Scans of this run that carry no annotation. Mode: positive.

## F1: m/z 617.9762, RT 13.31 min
strong (>30%): 320.089 418.985 485.117 615.407
medium (5-30%): 263.067 317.043 319.168 321.163 335.045 337.772 360.063 361.030 363.033 452.986 478.365 534.979 549.538 570.307 581.427 597.345 598.161 598.450

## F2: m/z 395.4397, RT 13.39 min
strong (>30%): 269.022 270.054 311.072 377.159
medium (5-30%): 184.865 211.023 213.022 225.053 226.972 237.044 251.027 252.069 253.070 268.210 270.991 292.147 293.022 307.134 312.086 337.149 338.061 378.138

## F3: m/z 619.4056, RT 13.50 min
strong (>30%): 301.118 320.086 360.169 361.158 537.175 599.377
medium (5-30%): 254.116 264.991 306.958 321.036 336.916 345.993 491.095 534.769 535.994 537.946 581.428 600.602 601.312 603.287 617.121 617.460

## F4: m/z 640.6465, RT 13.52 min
strong (>30%): 283.175
medium (5-30%): 284.112 297.183 311.081 311.296 312.078 359.123 380.971 382.084 491.198 527.111 528.160 553.237 576.802 594.161 595.587 603.312 605.609 620.204 622.510 623.263 638.556

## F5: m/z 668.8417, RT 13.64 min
strong (>30%): 283.170 311.173
medium (5-30%): 284.135 312.158 633.391
weak (<5%): 335.063 410.132

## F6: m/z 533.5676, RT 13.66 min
strong (>30%): 194.982 251.011 515.283
medium (5-30%): 246.994 305.960 327.047 338.912 339.143 350.022 361.224 367.102 404.991 421.053 439.898 449.009 450.788 451.897 465.171 498.084 516.131 531.059 531.296

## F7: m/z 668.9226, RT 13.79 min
strong (>30%): 283.154 287.171 291.053 311.102 311.352 312.171 331.046 332.878 419.200 487.292 557.167 584.391 584.556 585.119 586.172 599.334 606.366
medium (5-30%): 384.084 475.178 625.323 639.022 666.460

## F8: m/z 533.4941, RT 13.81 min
strong (>30%): 282.897 311.056 465.073 489.193 515.229 531.303
medium (5-30%): 226.803 265.954 297.115 332.115 336.897 348.993 364.243 368.147 421.148 449.168 452.367 487.147 488.335 516.242 516.782 531.096

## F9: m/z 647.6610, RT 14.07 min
strong (>30%): 262.924 419.029 513.219 645.479
medium (5-30%): 284.894 335.085 337.897 383.085 391.049 419.928 463.113 463.928 489.241 514.214 519.148 527.304 560.077 565.139 600.515 611.431 629.241 630.512

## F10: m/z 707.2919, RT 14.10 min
strong (>30%): 624.414 625.275 626.030 626.332
medium (5-30%): 311.084 426.013 506.018 533.296 563.359 566.427 591.352 603.352 607.447 623.327 627.349 647.386 660.411 661.416 663.414 669.499 688.373 705.480

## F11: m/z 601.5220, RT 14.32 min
strong (>30%): 582.504 583.516
medium (5-30%): 564.456 584.579
weak (<5%): 221.856 282.006 517.397 546.489 565.501

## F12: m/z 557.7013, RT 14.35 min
strong (>30%): 275.053 294.837 301.079 327.960 371.122 372.980 431.007 432.087 471.017 474.988 477.900 500.933 538.178 539.167 540.740 541.268 541.411 555.307
medium (5-30%): 278.272 287.147 464.272 539.342

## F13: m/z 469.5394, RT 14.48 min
strong (>30%): 401.079
medium (5-30%): 155.084 205.085 238.931 263.116 266.709 283.066 300.021 312.096 326.085 326.315 327.085 344.991 355.054 386.365 397.209 402.203 409.157 422.147 450.302 451.272 467.323

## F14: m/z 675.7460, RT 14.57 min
strong (>30%): 389.009 418.987 541.237
medium (5-30%): 284.921 388.711 389.958 390.937 420.038 542.316 591.339 645.349 646.364 657.353 658.431 669.444 670.369 671.455 673.455
weak (<5%): 516.180 523.170 593.250 648.023

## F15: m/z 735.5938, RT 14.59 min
strong (>30%): 385.164 501.229 502.229 519.234 653.361
medium (5-30%): 386.112 503.241 517.251 518.320 520.240 521.297 533.208 635.282 654.395 655.285 731.531
weak (<5%): 322.874 367.162 383.141 515.153 676.455 732.582

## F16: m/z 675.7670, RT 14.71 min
strong (>30%): 335.032 389.046 389.918 541.246 595.397 645.329 656.437 657.120 657.318
medium (5-30%): 305.335 391.056 418.898 421.167 503.526 542.333 544.344 555.216 573.272 592.297 606.325 647.334 655.363

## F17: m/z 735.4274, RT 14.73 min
strong (>30%): 501.217 502.299 519.239 520.168 653.307 653.568 654.333
medium (5-30%): 322.836 384.944 385.153 386.115 503.214 515.120 519.602 635.384 652.756 655.001 655.314 665.468 675.403 732.551 733.548

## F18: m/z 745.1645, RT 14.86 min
strong (>30%): 663.439 664.456 675.423
medium (5-30%): 607.358 665.372 676.449
weak (<5%): 551.224 608.215 608.458 609.240 665.852

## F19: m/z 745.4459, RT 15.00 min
strong (>30%): 663.459 664.405
medium (5-30%): 607.372 608.422 665.412
weak (<5%): 662.968

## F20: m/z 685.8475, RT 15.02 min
strong (>30%): 199.869 292.366 300.147 322.897 411.209 428.185 429.161 515.311 558.428 597.251 614.331 680.436 683.117
medium (5-30%): 287.178 351.178 390.991 601.963 664.496 665.652 667.306 667.560 680.587

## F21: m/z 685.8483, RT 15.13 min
strong (>30%): 428.150 429.266 597.264 609.334 615.373 617.421 683.507
medium (5-30%): 300.241 305.076 330.928 346.179 349.928 374.928 471.209 585.459 603.117 616.335 649.491 655.459 658.678 668.349 683.294

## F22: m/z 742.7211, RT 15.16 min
strong (>30%): 607.315 663.413
medium (5-30%): 551.216 664.414
weak (<5%): 608.299 675.412

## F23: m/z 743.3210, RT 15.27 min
strong (>30%): 663.385
medium (5-30%): 607.371 608.343 664.393 675.380
weak (<5%): 416.990 464.116 552.162 601.553 609.483 661.245 686.773

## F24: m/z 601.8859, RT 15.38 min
strong (>30%): 349.020
medium (5-30%): 350.019 459.235 460.195 545.313
weak (<5%): 298.209 431.035 471.214 522.298 523.276 548.869 582.492

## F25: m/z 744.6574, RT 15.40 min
strong (>30%): 663.431 664.386
medium (5-30%): 607.396 608.309 665.397
weak (<5%): 443.019 609.337 661.415

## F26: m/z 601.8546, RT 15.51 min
strong (>30%): 349.021
medium (5-30%): 350.055 459.230 545.308
weak (<5%): 415.066 416.099 445.321 460.222 461.196 471.271 487.293 488.222 522.405 546.363 583.385

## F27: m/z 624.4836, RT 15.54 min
strong (>30%): 519.341 520.311 547.369
medium (5-30%): 276.794 343.115 367.040 368.214 374.989 375.178 396.048 463.085 463.274 464.265 487.960 529.201 529.512 540.962 546.556 548.276 579.282 604.558 622.495

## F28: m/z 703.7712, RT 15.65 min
strong (>30%): 418.944 566.111 569.291 685.346 701.446
medium (5-30%): 335.013 388.952 420.147 422.084 489.223 501.165 502.323 503.112 514.272 570.352 577.085 619.220 622.369 640.616 683.179 684.257 684.685

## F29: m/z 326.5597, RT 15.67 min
strong (>30%): 186.096
medium (5-30%): 184.147 187.016
weak (<5%): 306.053

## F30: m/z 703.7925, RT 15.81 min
strong (>30%): 388.727 397.053 416.054 445.019 450.246 463.017 503.143 563.071 569.330 599.165 621.260 621.423 633.515 635.398 647.679 667.740 701.706
medium (5-30%): 291.178 392.240 475.053 520.460 557.241

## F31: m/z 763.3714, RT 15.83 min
strong (>30%): 621.451 622.529 681.411 682.446 719.441
medium (5-30%): 328.928 414.285 448.991 483.209 530.396 547.140 561.057 599.494 602.451 623.520 680.966 682.958 683.377 694.405 695.399 720.298 720.663

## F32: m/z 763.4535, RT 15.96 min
strong (>30%): 681.442 682.396
medium (5-30%): 561.198 683.416
weak (<5%): 561.945 563.054 663.421 680.952 684.525

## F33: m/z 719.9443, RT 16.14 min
strong (>30%): 284.085 383.022 443.803 449.071 463.278 464.084 473.335 497.272 511.147 525.265 562.366 579.084 621.491 630.542 637.178 637.401 639.549 671.428 673.260 700.496 702.830 717.522

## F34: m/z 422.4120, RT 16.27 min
strong (>30%): 336.152 337.136
medium (5-30%): 133.997 147.986 322.103 350.194 351.103 377.066
weak (<5%): 161.867 178.959 195.010 306.990 310.084 338.040 364.242

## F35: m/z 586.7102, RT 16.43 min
strong (>30%): 474.172 475.174 530.278
medium (5-30%): 531.269

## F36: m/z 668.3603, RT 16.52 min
strong (>30%): 586.367 587.356
medium (5-30%): 586.032 588.411
weak (<5%): 283.115 363.053 418.970 424.053 435.003 453.303 530.215 530.582 584.990 585.271 589.323 598.584 610.335 639.428 648.228 649.585 650.356 666.448

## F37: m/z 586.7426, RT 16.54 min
strong (>30%): 474.169 530.250
medium (5-30%): 327.040 334.986 370.932 418.084 443.022 445.178 475.270 530.383 531.219 567.327 570.461
weak (<5%): 331.088 360.240 371.229 372.053 443.902 475.929 531.520 541.460 566.422

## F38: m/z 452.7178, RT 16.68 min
strong (>30%): 312.250
medium (5-30%): 172.084 244.053 310.241 313.280
weak (<5%): 162.114 184.109 190.928 239.067 271.116 292.022 311.207 368.865 370.740 385.022 396.147 405.116 434.510 447.101

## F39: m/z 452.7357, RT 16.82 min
strong (>30%): 312.172 313.193
medium (5-30%): 310.213
weak (<5%): 171.975 184.060 311.021 314.303 358.866 368.817 385.053 385.960 407.116 435.152

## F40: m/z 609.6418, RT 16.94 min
strong (>30%): 209.178 226.921 227.949 228.928 236.115 276.959 337.119 368.147 381.959 406.736 409.065 472.954 494.996 526.960 535.241 544.492 546.367 547.394 552.492 553.459
medium (5-30%): 340.959 562.402

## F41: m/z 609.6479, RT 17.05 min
strong (>30%): 226.985 228.911 354.870 372.866 381.272 463.084 469.252 519.165 525.063 526.136 526.993 527.956 528.991 531.210 542.803 546.650 562.353 581.403 590.172 591.272 592.147 606.227

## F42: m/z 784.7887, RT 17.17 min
strong (>30%): 503.209 505.317 595.495 597.422 598.531 599.518 698.057 698.407 698.633 699.665 700.524 700.965 703.455 721.266 722.464 723.700 742.358 765.629 766.773 778.825 779.624 781.449

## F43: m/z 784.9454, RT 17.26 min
strong (>30%): 441.082 502.305 504.195 523.396 597.453 598.379 599.533 700.652 701.450 703.292 721.414 722.483 723.432 739.487 742.446 765.651 766.613 779.440 779.756
medium (5-30%): 501.183 680.301 698.436

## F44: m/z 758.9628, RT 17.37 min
strong (>30%): 576.181 676.254 713.719 737.946 738.561 740.623
medium (5-30%): 419.075 496.121 574.492 581.335 602.459 636.335 674.117 674.951 675.676 676.815 692.961 710.525 712.428 721.397 732.985 757.369

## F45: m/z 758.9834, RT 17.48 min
strong (>30%): 496.157 502.218 576.712 676.550 710.397 738.496 739.513 740.651
medium (5-30%): 452.272 453.303 476.178 478.072 497.053 503.240 608.647 659.178 664.272 677.522 716.399 738.026 739.058 757.414

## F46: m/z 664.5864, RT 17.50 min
strong (>30%): 523.384
medium (5-30%): 524.330 551.226 552.202 607.289
weak (<5%): 495.095 584.306 608.278

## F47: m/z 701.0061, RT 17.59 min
strong (>30%): 682.671 683.645
medium (5-30%): 646.662 664.611 680.598
weak (<5%): 382.022 400.228 404.054 601.446 602.584 628.303 634.541 637.928 653.411 655.466 664.849 665.550 681.118 684.554

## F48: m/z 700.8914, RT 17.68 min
strong (>30%): 682.612 683.708
medium (5-30%): 366.111 424.229 602.584 618.024 626.225 647.659 658.835 664.386 664.703 680.601 681.681
weak (<5%): 333.961 409.084 598.897 617.576 619.772 620.059 646.697 653.209 653.481

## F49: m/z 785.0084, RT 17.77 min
strong (>30%): 313.101 350.710 403.084 415.053 469.053 514.928 522.459 528.147 599.490 603.773 626.302 686.616 701.616 715.333 715.866 739.087 760.396 762.549 764.462 764.900 781.928 782.674

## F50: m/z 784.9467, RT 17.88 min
strong (>30%): 325.056 410.481 490.834 496.334 524.991 641.741 656.053 664.273 665.042 685.116 700.431 700.900 705.876 711.678 723.063 733.429 737.960 739.618 745.335 757.280 765.929 766.189

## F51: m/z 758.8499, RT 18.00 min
strong (>30%): 678.553 698.829 719.679
medium (5-30%): 286.866 318.959 486.148 509.271 547.772 632.789 633.505 651.498 667.053 670.505 697.459 697.778 709.616 711.029 711.178 712.121 713.147 734.625 739.549

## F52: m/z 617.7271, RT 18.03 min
strong (>30%): 535.637
medium (5-30%): 334.033 344.717 516.119 533.637 535.204 536.686 553.839 554.779 555.065 555.692 556.362 556.672 557.002 559.498
weak (<5%): 534.627 536.354 555.943 557.685 562.610 564.529 610.916

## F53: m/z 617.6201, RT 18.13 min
strong (>30%): 535.666
medium (5-30%): 333.911 533.675 535.326 536.535 554.834 555.462 555.964 557.411 616.104
weak (<5%): 336.049 344.660 497.084 533.869 534.857 556.207 556.602 558.318 559.591 561.080 572.094 598.490

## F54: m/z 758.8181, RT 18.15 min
strong (>30%): 426.116 450.121 462.689 535.616 604.431 617.178 629.772 666.865 674.804 677.649 693.397 697.766 699.772 710.802 712.991 713.432 722.776 725.523 726.990 739.084
medium (5-30%): 608.961 676.239

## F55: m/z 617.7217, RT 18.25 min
strong (>30%): 535.603 536.638
medium (5-30%): 223.991 335.054 335.977 344.679 505.050 524.084 533.550 534.679 537.930 554.594 554.883 557.163 557.670 558.398 560.212 561.056 561.930 565.278 587.115 588.773

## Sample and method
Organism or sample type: Fungi
Mass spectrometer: amaZon X
Preparation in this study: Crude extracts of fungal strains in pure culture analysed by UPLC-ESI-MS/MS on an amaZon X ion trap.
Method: UPLC-ESI-MS/MS, amaZon X
Setting: root endosphere isolate
Material: crude extract of pure fungal culture
Title: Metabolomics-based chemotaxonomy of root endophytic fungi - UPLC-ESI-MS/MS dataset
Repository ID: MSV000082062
